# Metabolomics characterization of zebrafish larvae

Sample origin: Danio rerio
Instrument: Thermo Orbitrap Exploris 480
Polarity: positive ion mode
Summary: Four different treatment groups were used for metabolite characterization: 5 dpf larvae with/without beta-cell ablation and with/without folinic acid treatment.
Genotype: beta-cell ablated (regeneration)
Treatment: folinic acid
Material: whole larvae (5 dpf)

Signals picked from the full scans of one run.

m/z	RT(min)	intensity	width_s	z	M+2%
776.521	3.70	8.6e4	16	1	-
178.086	3.70	8.5e4	16	-	-
600.334	3.70	8.4e4	9	-	-
265.155	3.71	8.4e4	20	-	-
850.595	3.71	8.0e4	17	-	-
94.729	3.74	1.5e5	6	-	-
186.058	3.74	7.6e4	81	-	-
788.666	3.75	1.1e5	22	-	-
552.060	3.75	7.3e4	13	-	-
538.387	3.78	7.2e5	9	1	-
494.359	3.78	1.8e5	11	1	-
340.047	3.78	1.4e5	15	-	-
756.518	3.78	9.2e4	9	-	-
663.454	3.78	7.6e4	53	-	-
518.323	3.79	6.7e5	14	1	-
719.058	3.79	3.8e5	15	-	-
500.277	3.79	2.2e5	20	-	-
508.376	3.79	2.2e5	10	-	-
707.076	3.79	1.9e5	15	-	-
124.087	3.79	1.8e5	14	-	-
574.317	3.79	1.6e5	5	1	-
721.055	3.79	1.5e5	14	-	-
740.522	3.79	1.2e5	12	1	-
548.335	3.80	9.0e4	21	-	-
202.073	3.81	8.6e4	7	-	-
82.052	3.82	2.7e5	3	-	-
179.040	3.82	1.7e5	13	-	-
177.043	3.82	1.7e5	14	-	-
714.065	3.82	1.5e5	16	-	-
484.436	3.83	1.6e5	15	-	-
508.457	3.83	1.6e5	20	-	-
506.324	3.83	1.4e5	14	-	-
716.062	3.83	1.4e5	13	-	-
94.841	3.83	1.3e5	8	-	-
336.053	3.83	9.3e4	10	-	-
872.077	3.83	8.7e4	12	1	93
221.086	3.84	1.1e5	22	-	-
338.050	3.88	1.6e5	14	-	-
708.496	3.88	9.7e4	6	-	-
502.292	3.88	8.5e4	19	-	-
285.047	3.88	8.2e4	17	-	-
510.391	3.89	1.7e5	9	1	-
334.059	3.89	9.2e4	10	-	-
566.418	3.89	8.2e4	7	-	-
492.309	3.89	7.2e4	12	-	-
504.306	3.92	2.9e5	9	1	-
606.450	3.93	5.7e5	8	1	9
345.087	3.93	4.7e5	11	-	-
212.092	3.93	1.5e5	10	-	-
297.081	3.93	1.3e5	39	-	-
422.807	3.93	8.7e4	10	2	-
435.815	3.93	8.7e4	12	-	-
337.143	3.95	1.1e5	40	-	-
299.160	3.95	8.1e4	3	-	-
580.434	3.96	2.5e5	6	1	-
341.305	3.96	1.8e5	7	-	-
216.123	3.96	1.8e5	17	-	-
252.073	3.97	5.9e5	32	1	-
94.729	3.97	5.6e5	18	-	-
340.260	3.97	5.3e5	36	-	-
802.538	3.97	4.8e5	31	1	-
165.064	3.97	4.0e5	16	-	-
82.053	3.97	3.9e5	9	-	-
234.062	3.97	3.6e5	30	-	-
267.156	3.97	3.6e5	9	1	-
170.118	3.97	3.4e5	22	1	-
94.841	3.97	2.8e5	17	-	-
188.128	3.97	2.5e5	18	-	-
478.293	3.97	2.3e5	9	1	-
463.128	3.97	2.3e5	9	-	-
194.057	3.97	1.9e5	14	-	-
121.040	3.97	1.7e5	10	-	-
464.313	3.97	1.5e5	8	-	-
94.727	3.97	1.3e5	14	-	-
538.423	3.97	1.2e5	6	1	-
346.091	3.97	1.2e5	11	-	-
260.055	3.97	1.1e5	12	-	-
214.082	3.97	8.8e4	12	-	-
314.119	3.97	8.5e4	21	-	-
339.141	3.97	8.4e4	18	-	-
280.152	3.97	7.6e4	4	-	-
785.553	3.97	7.4e4	25	-	-
275.142	3.98	3.9e5	15	-	-
223.095	3.98	3.8e5	16	-	-
221.092	3.98	2.0e5	5	-	-
476.275	3.98	1.3e5	8	-	-
311.110	3.98	1.2e5	23	-	-
206.067	3.98	1.1e5	35	-	-
130.904	3.98	9.6e4	5	-	-
146.064	3.98	8.0e4	37	-	-
169.043	3.99	6.9e5	21	-	-
244.081	3.99	4.8e5	12	1	-
826.595	3.99	1.8e5	23	1	-
151.061	3.99	1.2e5	16	-	-
313.274	3.99	9.7e4	8	-	-
436.282	3.99	9.1e4	8	-	-
875.540	3.99	9.0e4	15	-	-
468.343	4.00	9.9e4	7	-	-
82.053	4.01	3.8e5	5	-	-
124.087	4.01	3.5e5	3	-	-
145.097	4.01	1.2e5	3	-	-
233.149	4.03	1.5e5	14	-	-
97.620	4.03	1.4e5	6	-	-
111.055	4.04	5.8e5	13	-	-
580.361	4.04	1.6e5	9	1	-
243.134	4.04	1.5e5	22	-	-
316.065	4.04	1.3e5	18	-	-
150.055	4.05	3.5e5	16	-	-
440.314	4.05	1.2e5	8	1	-
124.087	4.06	6.3e5	3	-	-
85.076	4.06	2.9e5	3	-	-
177.089	4.06	7.3e4	16	-	-
874.536	4.07	1.5e5	16	-	-
281.107	4.08	1.7e5	18	-	-
736.527	4.08	1.2e5	17	-	-
87.625	4.08	1.1e5	11	-	-
97.731	4.08	9.7e4	7	-	-
726.507	4.08	9.1e4	24	1	-
222.113	4.09	7.5e4	4	-	-
302.086	4.12	9.7e4	18	-	-
475.326	4.12	7.9e4	25	-	-
512.371	4.14	4.3e5	8	1	-
92.948	4.14	8.8e4	4	-	-
387.112	4.16	7.6e4	23	-	-
202.180	4.17	1.9e5	30	-	-
454.347	4.19	3.4e5	33	-	-
753.526	4.19	2.5e5	26	-	-
261.127	4.19	1.5e5	52	-	-
403.378	4.20	1.1e5	27	-	-
784.549	4.21	1.3e5	30	-	-
124.087	4.22	6.7e5	3	-	-
98.071	4.22	5.3e5	3	-	-
786.507	4.22	2.2e5	23	1	-
194.097	4.22	1.7e5	26	-	-
420.405	4.22	1.3e5	27	-	-
87.625	4.22	1.1e5	4	-	-
424.145	4.22	9.0e4	24	-	-
752.522	4.23	5.0e5	26	-	-
470.370	4.23	7.5e4	34	-	-
358.113	4.26	1.9e5	33	-	-
867.574	4.26	1.6e5	24	1	-
407.118	4.26	1.3e5	24	1	-
858.505	4.26	1.0e5	14	-	-
97.620	4.28	5.8e5	25	-	-
702.214	4.28	4.7e5	23	1	51
97.731	4.28	3.0e5	12	-	-
92.948	4.28	2.0e5	19	-	-
89.396	4.28	1.3e5	9	-	-
97.618	4.28	1.3e5	22	-	-
87.625	4.28	1.1e5	7	-	-
878.683	4.28	9.9e4	16	-	-
93.059	4.28	9.5e4	10	-	-
177.048	4.28	9.5e4	29	-	-
690.513	4.28	7.3e4	48	-	-
86.505	4.28	7.1e4	15	-	-
89.396	4.32	1.5e5	3	-	-
866.570	4.34	2.7e5	27	-	-
628.383	4.34	7.1e4	5	-	-
97.731	4.36	3.0e5	13	-	-
769.557	4.36	7.8e4	12	-	-
675.544	4.37	4.7e5	27	-	-
89.396	4.37	1.7e5	3	-	-
224.057	4.38	2.0e5	54	-	-
296.116	4.39	2.4e5	29	-	-
278.104	4.39	1.5e5	19	-	-
85.076	4.40	3.1e5	3	-	-
236.098	4.40	1.5e5	21	-	-
277.105	4.40	1.0e5	20	-	-
531.170	4.41	5.1e5	18	-	-
74.025	4.41	9.0e4	5	-	-
762.544	4.42	5.3e5	30	1	-
236.094	4.42	4.6e5	24	-	-
236.065	4.42	4.6e5	17	-	-
676.547	4.42	2.3e5	23	-	-
278.108	4.42	1.7e5	28	-	-
219.070	4.42	1.5e5	22	-	-
278.072	4.42	1.4e5	13	-	-
193.059	4.42	1.1e5	20	-	-
89.107	4.42	7.8e4	75	-	-
751.545	4.42	7.5e4	35	-	-
258.060	4.43	4.1e5	27	1	-
334.055	4.43	4.1e5	32	-	-
613.173	4.43	3.2e5	27	-	-
210.062	4.43	1.4e5	28	-	-
328.089	4.43	8.5e4	9	-	-
236.062	4.45	4.2e5	25	-	-
236.090	4.45	3.5e5	27	-	-
296.077	4.45	2.7e5	10	-	-
278.068	4.45	1.7e5	29	-	-
532.173	4.45	1.2e5	16	-	-
180.088	4.46	3.6e5	24	-	-
370.099	4.47	1.1e5	16	-	-
225.049	4.47	8.1e4	36	-	-
313.126	4.48	7.3e5	30	-	-
190.180	4.48	6.3e5	26	-	-
254.088	4.48	5.6e5	29	1	-
89.396	4.48	2.4e5	9	-	-
332.331	4.48	1.8e5	20	1	-
89.507	4.48	1.2e5	14	-	-
118.061	4.48	1.0e5	14	-	-
87.625	4.48	7.9e4	5	-	-
92.286	4.48	7.7e4	3	-	-
252.087	4.48	7.6e4	14	-	-
280.094	4.49	2.4e5	28	-	-
614.176	4.49	1.1e5	24	-	-
86.505	4.49	7.3e4	12	-	-
750.542	4.53	1.7e5	33	-	-
314.129	4.54	1.1e5	16	-	-
262.130	4.54	8.7e4	21	-	-
191.184	4.54	8.0e4	22	-	-
79.029	4.55	1.5e5	68	-	-
94.953	4.55	7.8e4	13	-	-
87.625	4.55	7.5e4	6	-	-
85.076	4.56	2.2e5	8	-	-
296.077	4.58	2.2e5	17	-	-
296.081	4.58	1.5e5	7	-	-
174.149	4.58	1.1e5	9	-	-
74.025	4.58	8.3e4	4	-	-
92.948	4.58	7.8e4	5	-	-
846.564	4.59	1.2e5	30	1	-
715.566	4.59	8.0e4	15	-	-
124.039	4.59	7.6e4	19	-	-
82.053	4.62	4.7e5	24	-	-
192.052	4.62	7.9e4	25	-	-
198.059	4.64	2.4e5	22	-	-
92.286	4.64	1.3e5	9	-	-
116.071	4.64	9.6e4	9	-	-
191.048	4.65	2.4e5	20	-	-
93.059	4.65	1.1e5	24	-	-
352.115	4.65	9.1e4	32	-	-
224.078	4.66	6.7e5	25	-	-
608.465	4.66	1.0e5	18	-	-
153.084	4.66	8.9e4	9	-	-
265.075	4.66	8.8e4	16	-	-
634.481	4.66	7.9e4	15	-	-
801.553	4.66	7.5e4	32	-	-
713.560	4.67	6.6e5	24	1	-
319.085	4.67	3.5e5	35	-	-
89.396	4.67	3.3e5	29	-	-
813.526	4.67	2.3e5	37	-	-
728.523	4.67	1.7e5	30	-	-
89.507	4.67	1.5e5	18	-	-
86.505	4.67	8.1e4	11	-	-
327.141	4.68	2.8e5	33	-	-
788.565	4.68	1.1e5	12	-	-
94.953	4.68	7.7e4	5	-	-
274.274	4.69	1.2e5	18	-	-
701.559	4.69	1.1e5	18	-	-
87.625	4.69	8.4e4	14	-	-
85.076	4.71	7.0e5	3	-	-
839.541	4.71	4.9e5	31	-	-
812.520	4.71	4.0e5	67	-	-
341.157	4.71	2.6e5	34	-	-
763.510	4.71	2.0e5	20	-	-
858.564	4.71	7.2e4	20	-	-
354.152	4.72	7.2e4	19	-	-
211.095	4.74	1.8e5	17	-	-
86.729	4.75	1.8e5	14	-	-
816.553	4.76	2.9e5	31	1	-
202.107	4.76	1.3e5	25	-	-
762.506	4.77	3.6e5	37	-	-
274.176	4.77	1.6e5	18	-	-
883.599	4.77	1.3e5	65	-	-
663.454	4.77	7.7e4	27	-	-
766.537	4.78	6.8e5	32	1	-
351.112	4.78	5.2e5	39	-	-
97.844	4.78	7.5e4	14	-	-
689.559	4.80	4.4e5	24	-	-
734.577	4.80	2.3e5	23	1	-
143.081	4.80	1.9e5	19	-	-
678.507	4.80	1.5e5	27	-	-
278.073	4.80	8.4e4	5	-	-
364.142	4.80	7.8e4	16	-	-
840.545	4.81	1.7e5	27	1	-
92.398	4.81	1.6e5	10	-	-
236.098	4.81	8.0e4	5	-	-
322.097	4.82	1.1e5	15	-	-
174.112	4.82	1.1e5	20	-	-
156.102	4.82	1.0e5	16	-	-
738.544	4.82	8.0e4	22	-	-
777.562	4.83	3.6e5	32	-	-
281.107	4.83	9.6e4	29	-	-
82.053	4.84	4.7e5	8	-	-
80.037	4.84	2.7e5	181	-	-
690.563	4.84	2.0e5	22	1	-
267.128	4.84	7.3e4	22	-	-
161.092	4.88	1.5e5	18	-	-
265.155	4.89	2.7e5	20	1	-
82.053	4.90	4.7e5	10	-	-
89.620	4.90	1.8e5	11	-	-
723.592	4.91	2.5e5	25	1	-
292.264	4.91	1.2e5	11	-	-
310.274	4.92	4.0e5	14	-	-
295.165	4.92	2.1e5	25	1	-
873.584	4.92	1.2e5	29	-	-
86.840	4.92	1.2e5	18	-	-
89.731	4.92	1.1e5	12	-	-
178.107	4.93	7.4e4	18	-	-
776.559	4.94	7.2e5	36	-	-
240.109	4.95	1.1e5	28	-	-
78.176	4.95	7.9e4	9	-	-
166.072	4.97	2.5e5	20	-	-
85.076	4.97	1.3e5	3	-	-
334.125	4.98	1.9e5	30	-	-
86.840	4.98	1.4e5	3	-	-
92.286	4.99	5.3e5	33	-	-
326.075	4.99	3.7e5	35	-	-
340.173	4.99	3.2e5	22	-	-
304.102	4.99	2.9e5	27	1	-
92.398	4.99	2.7e5	28	-	-
718.583	4.99	1.8e5	32	1	-
259.220	4.99	1.6e5	19	-	-
566.428	4.99	1.3e5	29	-	-
89.731	4.99	1.3e5	3	-	-
89.507	4.99	9.4e4	3	-	-
311.278	4.99	8.8e4	12	-	-
286.201	4.99	8.7e4	25	-	-
235.119	5.02	2.2e5	19	-	-
246.189	5.05	3.0e5	21	1	-
78.176	5.05	1.2e5	5	-	-
239.248	5.06	1.0e5	12	-	-
282.191	5.06	8.1e4	13	-	-
888.623	5.06	7.3e4	25	-	-
89.620	5.07	3.3e5	10	-	-
540.330	5.12	9.6e4	19	-	-
300.290	5.13	3.3e5	15	1	-
704.523	5.13	3.1e5	43	1	-
830.531	5.13	2.9e5	28	-	-
765.563	5.13	2.9e5	44	-	-
872.580	5.13	2.0e5	31	-	-
92.284	5.13	1.2e5	27	-	-
830.673	5.13	9.6e4	26	-	-
145.060	5.14	2.6e5	20	-	-
282.279	5.14	2.1e5	14	1	-
812.581	5.14	9.5e4	26	-	-
830.490	5.14	8.2e4	25	-	-
282.103	5.15	2.4e5	13	-	-
584.356	5.16	1.1e5	33	-	-
170.129	5.16	8.8e4	33	-	-
272.101	5.18	1.5e5	14	-	-
182.104	5.19	1.6e5	18	-	-
137.038	5.19	1.6e5	8	-	-
299.096	5.19	1.0e5	22	-	-
168.088	5.19	9.4e4	13	-	-
764.559	5.21	6.2e5	41	-	-
168.033	5.21	3.1e5	16	-	-
145.066	5.21	1.0e5	16	-	-
270.106	5.21	1.0e5	43	-	-
562.343	5.23	1.0e5	35	-	-
319.245	5.24	7.8e4	18	-	-
282.089	5.25	6.2e5	16	-	-
85.076	5.25	2.3e5	4	-	-
606.370	5.25	1.1e5	27	-	-
145.053	5.26	6.0e5	21	-	-
138.043	5.26	4.7e5	21	-	-
864.554	5.26	8.5e4	22	-	-
725.558	5.26	8.2e4	28	-	-
82.053	5.27	5.2e5	11	-	-
236.057	5.27	7.6e4	5	-	-
175.002	5.30	1.7e5	16	-	-
291.094	5.30	9.5e4	18	-	-
628.383	5.31	1.2e5	14	2	-
137.053	5.32	2.2e5	12	-	-
144.044	5.32	1.6e5	20	-	-
146.058	5.32	9.3e4	8	-	-
316.223	5.33	2.5e5	15	1	-
236.090	5.33	2.3e5	8	-	-
334.055	5.33	1.8e5	17	-	-
742.539	5.33	1.6e5	36	-	-
727.575	5.33	1.2e5	27	-	-
237.075	5.34	5.1e5	26	-	-
137.039	5.34	1.9e5	17	-	-
182.048	5.34	1.2e5	13	-	-
672.408	5.34	9.7e4	14	2	-
310.078	5.34	9.2e4	7	-	-
752.558	5.34	7.2e4	20	-	-
821.588	5.35	7.3e5	35	-	-
263.142	5.35	3.8e5	17	-	-
716.523	5.35	1.5e5	36	-	-
78.287	5.35	1.3e5	25	-	-
650.396	5.35	8.3e4	16	2	-
89.842	5.35	7.4e4	13	-	-
731.542	5.36	5.5e5	42	-	-
202.144	5.36	2.2e5	24	-	-
432.137	5.36	1.2e5	9	-	-
193.060	5.36	8.5e4	23	-	-
111.092	5.36	7.3e4	11	-	-
797.587	5.36	7.3e4	5	-	-
304.300	5.36	7.1e4	16	-	-
184.073	5.39	1.8e5	16	-	-
210.079	5.39	1.5e5	13	-	-
814.538	5.39	1.3e5	39	-	-
86.952	5.39	7.3e4	12	-	-
89.620	5.40	7.1e5	18	-	-
297.103	5.40	5.9e5	23	-	-
78.176	5.40	3.3e5	22	-	-
288.142	5.40	1.3e5	24	-	-
591.191	5.40	9.4e4	9	-	-
735.602	5.40	8.4e4	23	-	-
85.076	5.41	5.1e5	3	-	-
